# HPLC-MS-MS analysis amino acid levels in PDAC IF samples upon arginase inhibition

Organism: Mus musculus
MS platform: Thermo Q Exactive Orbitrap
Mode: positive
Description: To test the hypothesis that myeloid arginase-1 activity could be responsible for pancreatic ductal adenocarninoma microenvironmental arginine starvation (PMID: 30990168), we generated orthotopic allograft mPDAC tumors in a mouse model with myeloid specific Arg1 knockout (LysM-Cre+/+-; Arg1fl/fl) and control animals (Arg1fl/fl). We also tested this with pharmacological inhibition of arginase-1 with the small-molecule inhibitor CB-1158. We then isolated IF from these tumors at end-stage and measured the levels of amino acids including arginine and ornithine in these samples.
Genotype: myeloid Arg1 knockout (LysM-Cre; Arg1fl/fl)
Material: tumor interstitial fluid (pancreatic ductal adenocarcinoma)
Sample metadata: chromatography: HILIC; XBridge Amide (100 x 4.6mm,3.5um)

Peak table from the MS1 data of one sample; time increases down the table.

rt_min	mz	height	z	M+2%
7.89	236.072	1.7e5	-	-
7.89	199.999	1.6e5	-	-
7.89	227.043	1.5e5	-	-
7.89	193.998	1.5e5	-	-
7.89	171.076	8.8e4	-	-
7.89	384.092	6.9e4	-	-
7.89	270.131	6.6e4	-	-
7.91	130.067	6.0e5	-	-
7.91	178.024	4.3e5	-	-
7.91	162.050	4.2e5	-	-
7.91	127.076	2.6e5	-	-
7.91	184.038	2.5e5	-	-
7.91	194.112	1.9e5	-	-
7.91	104.100	1.9e5	-	-
7.91	173.081	1.8e5	-	-
7.91	147.044	1.7e5	-	-
7.91	233.134	1.7e5	-	-
7.91	223.058	1.5e5	-	-
7.91	168.064	1.5e5	-	-
7.91	144.096	1.1e5	-	-
7.91	119.049	1.1e5	-	-
7.91	286.105	1.1e5	-	-
7.91	367.091	9.3e4	-	-
7.91	166.072	8.6e4	-	-
7.93	207.206	7.1e5	-	-
7.93	169.986	6.3e5	-	-
7.93	201.933	6.1e5	-	-
7.93	123.044	3.9e5	-	-
7.93	310.974	2.0e5	-	-
7.93	104.032	8.3e4	-	-
7.96	307.095	7.6e5	-	-
7.96	104.101	4.2e5	-	-
7.96	104.144	4.1e5	-	-
7.96	148.114	4.1e5	-	-
7.96	104.095	3.7e5	-	-
7.96	332.221	3.5e5	-	-
7.96	182.072	1.3e5	-	-
7.96	435.989	1.2e5	-	-
7.96	287.048	1.2e5	-	-
7.96	60.081	1.1e5	-	-
